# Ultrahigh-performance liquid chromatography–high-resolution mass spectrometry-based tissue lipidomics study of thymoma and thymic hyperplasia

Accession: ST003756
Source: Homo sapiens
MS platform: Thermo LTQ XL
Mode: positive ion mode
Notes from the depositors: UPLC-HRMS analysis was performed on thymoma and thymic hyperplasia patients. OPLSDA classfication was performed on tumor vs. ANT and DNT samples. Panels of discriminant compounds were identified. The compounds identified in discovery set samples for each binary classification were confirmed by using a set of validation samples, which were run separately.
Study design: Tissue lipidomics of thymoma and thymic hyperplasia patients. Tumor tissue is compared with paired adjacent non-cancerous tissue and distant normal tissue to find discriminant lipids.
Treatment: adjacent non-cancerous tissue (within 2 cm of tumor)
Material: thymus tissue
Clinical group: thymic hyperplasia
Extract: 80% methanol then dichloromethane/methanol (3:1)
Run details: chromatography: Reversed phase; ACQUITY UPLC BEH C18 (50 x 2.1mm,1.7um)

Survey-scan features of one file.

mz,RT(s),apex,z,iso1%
813.651,867,2.4e4,-,-
199.990,867,1.5e4,-,-
781.637,867,1.4e4,-,-
384.372,867,1.1e4,-,-
666.639,867,1.1e4,-,-
844.605,867,4.8e4,-,-
767.687,867,4.8e4,-,-
766.655,867,3.2e4,1,47
850.667,867,2.0e4,-,-
793.674,867,1.3e4,-,-
674.607,867,1.3e4,-,-
384.336,868,2.7e4,1,32
608.596,868,1.7e4,1,38
900.727,868,1.5e4,1,58
338.335,868,1.3e4,-,-
384.325,868,1.2e4,-,-
660.628,869,2.1e4,1,48
722.647,869,1.2e4,-,-
225.149,869,1.2e4,-,-
852.727,869,1.1e4,-,-
823.665,870,1.5e4,-,-
778.656,870,1.4e4,-,-
774.564,870,1.1e4,-,-
926.742,871,2.7e4,-,-
598.576,871,2.1e4,1,45
125.107,871,1.7e4,-,-
830.661,871,1.2e4,-,-
909.714,872,3.1e4,1,57
679.670,872,1.6e4,1,49
801.624,872,1.6e4,-,-
616.601,872,1.5e4,1,59
833.707,872,1.4e4,-,-
604.601,872,1.2e4,-,-
812.541,873,1.4e4,-,-
1017.952,873,1.2e4,1,43
614.571,874,3.7e4,1,29
776.652,874,3.2e4,1,60
818.589,875,6.1e4,-,-
384.356,875,3.6e4,1,28
694.597,875,3.2e4,1,42
792.671,875,2.8e4,-,-
878.741,875,2.0e4,1,63
755.654,875,1.3e4,1,53
812.699,875,1.1e4,-,-
522.560,876,3.1e4,1,35
816.574,876,1.8e4,-,-
663.452,876,1.7e4,-,-
619.526,876,1.7e4,-,-
911.751,876,1.7e4,-,-
927.745,876,1.5e4,-,-
954.774,876,1.4e4,-,-
645.542,877,7.5e4,1,35
904.714,877,4.4e4,1,58
661.516,877,4.2e4,1,36
668.619,877,2.4e4,1,56
804.674,877,1.7e4,-,-
671.558,877,1.4e4,-,-
1028.880,877,1.2e4,1,51
534.560,878,2.7e4,1,42
384.360,878,2.4e4,-,-
199.993,878,1.6e4,-,-
632.604,878,1.5e4,-,-
908.731,878,1.3e4,-,-
656.581,879,5.4e4,1,47
819.592,879,2.7e4,-,-
738.623,879,1.5e4,-,-
670.588,879,1.2e4,1,49
808.621,879,1.0e5,1,45
1015.972,879,6.7e4,1,68
654.615,879,6.1e4,1,37
580.602,879,1.7e4,-,-
876.728,879,1.5e4,1,64
1037.953,879,1.3e4,-,-
764.639,880,1.9e4,-,-
1136.802,880,1.3e4,-,-
198.120,881,2.4e4,-,-
709.514,881,1.6e4,-,-
1011.938,881,1.5e4,1,57
692.617,881,1.3e4,-,-
989.957,882,6.1e4,1,65
628.599,882,4.1e4,1,36
798.681,882,2.2e4,1,52
810.637,884,7.8e4,1,48
311.014,884,6.3e4,-,-
658.648,884,1.8e4,1,46
860.635,886,2.1e4,1,52
935.730,886,1.7e4,-,-
199.997,886,1.5e4,-,-
760.622,886,1.1e4,-,-
630.618,887,1.1e5,1,33
844.678,887,9.8e4,1,51
928.759,887,5.8e4,1,60
870.693,887,5.3e4,1,45
1031.967,887,4.5e4,1,78
708.510,887,3.4e4,-,-
920.708,887,2.2e4,1,65
818.662,887,1.8e4,1,46
784.621,888,6.8e4,1,48
902.743,888,6.2e4,1,57
1053.948,888,2.9e4,1,64
